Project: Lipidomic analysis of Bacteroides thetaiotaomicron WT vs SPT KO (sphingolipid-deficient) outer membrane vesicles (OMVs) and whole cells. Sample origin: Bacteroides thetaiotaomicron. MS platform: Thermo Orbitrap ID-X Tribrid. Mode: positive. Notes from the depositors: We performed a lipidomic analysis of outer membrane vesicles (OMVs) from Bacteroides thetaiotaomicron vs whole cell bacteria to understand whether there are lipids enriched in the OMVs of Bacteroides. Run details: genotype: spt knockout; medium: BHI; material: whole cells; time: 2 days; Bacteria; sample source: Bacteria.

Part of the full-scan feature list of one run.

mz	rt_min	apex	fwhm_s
296.295	4.78	5.2e4	3
548.380	4.79	6.2e4	3
413.288	4.80	9.7e4	2
364.306	4.80	6.0e4	3
435.332	4.81	2.1e5	3
367.246	4.81	1.9e5	3
391.306	4.81	1.3e5	3
369.261	4.81	1.0e5	3
209.102	4.81	7.0e4	3
455.327	4.81	4.7e4	4
368.280	4.81	4.3e4	3
457.314	4.81	9.8e4	3
433.314	4.81	8.8e4	3
287.237	4.81	5.8e4	3
411.301	4.81	5.6e4	3
297.154	4.81	5.3e4	2
384.347	4.81	4.6e4	3
760.542	4.82	2.2e5	2
804.568	4.82	8.7e4	2
312.362	4.82	8.0e4	2
281.245	4.83	4.2e4	4
402.216	4.83	6.3e4	10
407.171	4.84	1.9e5	10
374.303	4.84	1.7e5	3
352.321	4.84	1.6e5	3
335.294	4.84	5.0e4	2
305.247	4.85	6.2e4	2
443.314	4.85	1.0e5	3
277.214	4.85	4.4e4	2
496.340	4.86	1.5e5	3
476.275	4.87	6.8e4	2
367.179	4.87	6.4e4	10
300.290	4.87	5.8e4	3
322.272	4.87	4.4e4	3
451.225	4.89	2.1e5	3
494.369	4.89	1.8e5	2
285.221	4.89	1.5e5	2
520.395	4.89	9.7e4	6
538.395	4.89	4.5e4	2
382.293	4.90	1.3e5	3
263.237	4.90	7.9e4	5
381.217	4.90	4.8e4	2
506.405	4.91	1.1e5	3
351.251	4.91	4.9e4	4
1022.756	4.91	4.6e4	4
661.411	4.91	5.5e4	3
520.897	4.92	6.3e4	6
878.642	4.92	5.6e4	3
639.398	4.93	6.3e4	3
790.589	4.93	1.5e5	3
617.385	4.93	1.0e5	2
834.616	4.93	1.0e5	3
556.406	4.93	5.4e4	4
339.251	4.94	1.5e5	3
595.372	4.94	1.2e5	3
403.306	4.94	9.2e4	3
425.288	4.94	4.3e4	3
573.359	4.95	1.1e5	3
1128.684	4.95	4.5e4	3
1084.657	4.95	6.9e4	3
551.346	4.96	1.2e5	3
392.314	4.96	1.0e5	4
336.326	4.97	1.0e5	4
1040.631	4.97	9.3e4	2
507.319	4.97	7.6e4	3
400.379	4.97	7.5e4	3
468.309	4.97	5.4e4	4
996.605	4.97	1.2e5	3
529.333	4.97	1.1e5	3
440.393	4.97	5.8e4	2
329.245	4.97	5.1e4	4
384.384	4.97	4.7e4	3
485.306	4.97	4.2e4	3
376.319	4.98	1.3e5	4
465.379	4.98	6.9e4	2
239.149	4.99	2.0e5	3
952.579	4.99	1.5e5	3
313.274	4.99	4.9e4	11
908.552	4.99	2.0e5	3
443.334	4.99	5.4e4	3
433.331	4.99	4.9e4	4
864.526	5.00	1.7e5	3
430.389	5.00	1.3e5	3
820.500	5.01	1.5e5	3
369.298	5.01	5.2e4	2
267.229	5.01	5.0e4	6
309.240	5.01	4.3e4	4
776.474	5.01	1.2e5	3
532.338	5.01	5.6e4	3
403.231	5.02	1.9e5	11
732.447	5.02	1.0e5	3
368.259	5.03	4.3e4	6
374.363	5.03	1.1e5	3
371.101	5.03	1.0e5	3
688.421	5.03	7.8e4	3
289.274	5.03	6.7e4	2
350.326	5.03	4.9e4	4
644.395	5.03	4.4e4	2
333.300	5.04	1.1e5	3
355.070	5.04	8.3e4	3
311.256	5.05	1.1e5	3
401.266	5.06	4.4e4	3
251.047	5.08	6.1e4	7
562.395	5.08	5.4e4	3
427.303	5.09	5.8e4	3
440.322	5.09	4.2e4	2
549.416	5.10	1.5e5	6
383.277	5.10	1.4e5	3
378.322	5.10	1.1e5	3
774.558	5.10	1.0e5	3
405.321	5.10	6.8e4	3
253.128	5.11	2.1e5	3
449.348	5.11	1.6e5	3
421.187	5.11	8.7e4	13
471.329	5.11	8.1e4	3
468.309	5.11	1.5e5	4
333.279	5.12	5.8e4	2
492.855	5.12	4.5e4	36
270.279	5.13	6.5e4	3
350.267	5.14	6.8e4	3
485.857	5.14	5.8e4	53
679.418	5.14	4.5e4	2
328.285	5.15	2.5e5	3
594.308	5.15	1.5e5	2
617.315	5.15	5.0e4	2
600.325	5.15	1.9e5	2
616.290	5.15	6.4e4	3
608.324	5.16	4.9e4	3
508.385	5.19	1.0e5	2
330.197	5.19	5.1e4	12
344.316	5.22	7.3e4	4
804.605	5.23	5.3e4	3
760.578	5.23	9.6e4	3
675.261	5.24	2.4e5	3
716.552	5.25	1.7e5	3
313.274	5.25	1.4e5	3
989.565	5.25	1.0e5	2
354.337	5.25	1.0e5	3
331.284	5.25	6.3e4	3
376.319	5.25	2.3e5	3
309.276	5.25	8.3e4	5
336.326	5.25	6.7e4	3
417.336	5.27	9.2e4	3
473.282	5.27	4.9e4	3
265.253	5.28	7.7e4	3
284.295	5.28	4.2e4	4
435.368	5.29	1.5e5	3
239.149	5.29	7.4e4	3
338.342	5.29	6.6e4	2
378.334	5.29	6.2e4	3
578.437	5.30	1.8e5	7
747.522	5.31	5.1e4	2
614.448	5.33	4.8e4	7
369.298	5.35	6.6e4	3
347.316	5.35	4.2e4	2
309.276	5.38	2.0e5	4
417.336	5.39	6.4e4	4
427.389	5.39	4.8e4	3
340.394	5.39	4.4e4	2
381.261	5.42	9.0e4	4
379.282	5.43	9.0e4	4
385.235	5.44	1.8e5	5
363.253	5.44	7.7e4	5
552.843	5.46	4.2e4	37
419.208	5.49	7.4e4	12
643.468	5.50	4.6e4	7
607.458	5.51	2.2e5	6
367.282	5.51	7.2e4	3
406.293	5.55	2.2e5	3
793.628	5.55	2.2e5	2
771.646	5.55	5.9e4	2
242.211	5.55	2.5e5	3
444.380	5.55	1.8e5	3
243.195	5.55	1.5e5	3
211.169	5.55	7.3e4	3
221.175	5.55	4.9e4	3
249.185	5.57	5.3e4	3
904.693	5.58	4.7e4	7
611.114	5.63	8.1e4	3
597.099	5.63	5.8e4	3
431.169	5.63	1.4e5	3
507.155	5.63	1.3e5	3
355.216	5.63	1.1e5	3
425.153	5.63	1.0e5	3
535.128	5.63	7.3e4	4
313.205	5.63	7.3e4	2
499.157	5.63	7.0e4	3
543.127	5.63	6.0e4	3
513.173	5.63	5.9e4	3
625.130	5.63	5.6e4	3
703.375	5.63	4.7e4	2
529.111	5.63	4.4e4	3
377.198	5.64	1.6e5	3
445.185	5.64	1.2e5	3
493.140	5.64	1.2e5	3
327.221	5.64	1.1e5	3
439.168	5.64	1.1e5	3
549.144	5.64	7.8e4	3
555.332	5.64	7.5e4	2
521.171	5.64	6.6e4	3
354.232	5.64	5.3e4	3
641.404	5.64	4.9e4	2
573.417	5.64	4.9e4	2
679.102	5.64	4.6e4	4
341.200	5.64	4.5e4	3
617.131	5.64	4.4e4	3
642.515	5.64	4.2e4	4
506.339	5.65	6.3e4	2
598.489	5.65	5.4e4	3
519.261	5.65	2.0e5	3
363.172	5.65	1.4e5	2
573.265	5.65	9.7e4	3
949.587	5.65	8.0e4	2
554.463	5.65	5.7e4	3
491.265	5.65	5.1e4	4
559.250	5.65	4.5e4	3
581.232	5.66	1.3e5	3
595.247	5.66	8.1e4	3
649.219	5.66	6.7e4	3
725.205	5.66	5.4e4	3
350.303	5.66	4.5e4	2
643.202	5.66	4.2e4	3
409.256	5.67	1.6e5	3
328.321	5.67	8.0e4	4
577.297	5.67	7.4e4	3
404.301	5.67	7.3e4	2
663.235	5.67	5.7e4	2
711.190	5.67	4.3e4	3
510.437	5.67	4.9e4	3
389.197	5.67	4.6e4	12
672.490	5.68	4.5e4	9
784.578	5.68	4.9e4	3
266.173	5.69	2.5e5	3
244.191	5.69	2.0e5	3
793.628	5.69	1.8e5	2
424.283	5.69	1.5e5	3
243.195	5.69	1.0e5	3
740.552	5.69	8.6e4	2
771.646	5.69	5.7e4	2
294.168	5.69	4.7e4	3
636.479	5.70	1.9e5	7
242.211	5.70	1.5e5	3
444.380	5.70	1.4e5	3
226.180	5.70	9.4e4	4
211.169	5.70	6.8e4	3
221.175	5.70	6.7e4	3
259.190	5.70	5.5e4	3
334.308	5.70	5.2e4	3
696.526	5.70	9.9e4	3
652.499	5.71	9.9e4	3
339.287	5.71	4.2e4	4
608.474	5.72	7.8e4	3
306.277	5.72	6.5e4	3
406.329	5.73	1.2e5	3
338.342	5.73	1.0e5	3
564.447	5.73	5.3e4	3
733.518	5.77	5.9e4	3
711.505	5.78	8.9e4	3
381.298	5.78	1.5e5	3
689.492	5.79	1.2e5	3
667.479	5.80	1.4e5	3
645.466	5.81	1.5e5	3
623.453	5.82	1.9e5	3
962.735	5.82	6.1e4	6
601.440	5.83	1.9e5	3
579.427	5.84	1.7e5	3
557.414	5.85	1.5e5	3
335.292	5.86	2.0e5	4
535.400	5.86	1.4e5	3
371.101	5.87	9.7e4	3
554.176	5.87	7.0e4	2
513.387	5.88	1.2e5	3
650.439	5.88	8.4e4	3
666.002	5.89	1.2e5	8
491.374	5.89	9.8e4	2
964.714	5.89	4.3e4	3
469.361	5.90	6.5e4	3
359.316	5.90	1.9e5	3
397.272	5.90	6.4e4	3
920.688	5.90	4.6e4	4
665.500	5.91	1.6e5	8
876.662	5.91	5.5e4	3
491.292	5.92	2.2e5	3
832.636	5.92	5.7e4	4
343.210	5.94	1.2e5	15
788.610	5.94	6.9e4	3
744.584	5.95	7.8e4	3
680.487	5.96	4.1e4	3
700.557	5.96	8.0e4	3
658.474	5.96	6.3e4	2
463.268	5.96	5.3e4	3
485.857	5.96	5.3e4	26
656.531	5.98	7.4e4	3
636.461	5.98	5.5e4	2
492.855	5.98	5.0e4	35
612.505	5.99	7.0e4	3
568.479	6.00	6.4e4	3
614.447	6.00	5.4e4	3
423.324	6.00	9.0e4	3
368.425	6.01	2.3e5	3
346.908	6.01	1.1e5	194
594.413	6.01	8.7e4	3
401.342	6.01	6.7e4	3
403.213	6.01	4.2e4	16
524.452	6.02	4.5e4	2
420.912	6.05	8.5e4	96
519.405	6.05	8.0e4	6
1020.777	6.06	6.6e4	6
279.159	6.08	1.3e5	3
429.240	6.09	1.4e5	3
803.544	6.09	9.3e4	2
409.293	6.10	1.1e5	4
358.308	6.11	2.1e5	3
336.326	6.11	2.0e5	2
319.300	6.11	4.7e4	3
399.230	6.12	8.1e4	3
369.352	6.12	7.5e4	3
695.524	6.12	5.8e4	8
694.521	6.14	1.4e5	8
643.489	6.14	5.1e4	4
479.211	6.14	6.2e4	14
474.884	6.16	9.6e4	123
393.298	6.19	1.5e5	3
371.316	6.19	1.3e5	3
664.455	6.20	6.1e4	9
478.368	6.22	2.5e5	3
483.323	6.22	8.1e4	3
456.299	6.27	5.7e4	14
548.427	6.28	1.4e5	6
1078.819	6.30	5.2e4	8
724.545	6.30	4.5e4	6
724.043	6.32	8.8e4	7
666.471	6.32	6.6e4	3
645.163	6.34	4.7e4	3
391.213	6.34	2.4e5	3
323.226	6.34	2.4e5	3
405.300	6.34	1.3e5	11
459.201	6.34	1.2e5	3
405.229	6.34	1.1e5	3
535.187	6.34	1.1e5	3
473.216	6.34	9.7e4	3
467.199	6.34	8.4e4	3
383.247	6.34	8.2e4	3
453.184	6.34	8.1e4	3
521.171	6.34	7.9e4	3
563.159	6.34	7.6e4	3
577.175	6.34	7.3e4	3
527.188	6.34	6.9e4	3
639.146	6.34	6.1e4	3
549.202	6.34	5.1e4	3
341.236	6.34	4.3e4	3
571.158	6.34	4.2e4	3
723.542	6.35	1.2e5	8
355.252	6.35	9.7e4	3
707.133	6.35	4.5e4	4
625.130	6.35	4.4e4	3
437.287	6.36	1.5e5	3
432.332	6.36	9.0e4	3
541.204	6.36	4.8e4	3
769.547	6.40	4.4e4	3
747.534	6.40	1.0e5	3
425.339	6.42	1.8e5	4
725.521	6.42	1.3e5	3
334.308	6.42	1.0e5	3
703.508	6.43	1.5e5	3
681.495	6.44	2.0e5	3
558.367	6.44	4.2e4	12
659.482	6.45	2.4e5	3
484.856	6.46	6.7e4	106
678.471	6.46	1.2e5	3
431.244	6.47	1.6e5	14
439.282	6.48	1.4e5	8
417.300	6.48	5.2e4	12
544.853	6.48	4.8e4	102
577.447	6.50	1.5e5	7
1136.861	6.50	5.0e4	7
571.429	6.51	2.5e5	3
752.563	6.52	1.0e5	6
572.826	6.52	4.6e4	66
1080.798	6.52	5.0e4	3
527.403	6.54	1.8e5	3
1036.772	6.54	5.5e4	3
753.566	6.54	4.6e4	8
468.867	6.55	1.7e5	123
992.746	6.55	7.1e4	3
905.805	6.55	4.7e4	2
376.298	6.56	2.1e5	3
505.390	6.56	1.6e5	2
422.294	6.56	6.9e4	2
282.279	6.56	5.9e4	3
268.263	6.56	4.9e4	4
296.295	6.56	4.2e4	3
303.305	6.56	1.9e5	3
701.619	6.56	7.4e4	3
518.854	6.56	5.1e4	15
483.377	6.57	1.1e5	3
948.720	6.57	6.6e4	3
580.397	6.58	6.8e4	7
904.694	6.58	1.1e5	3
461.364	6.58	5.5e4	3
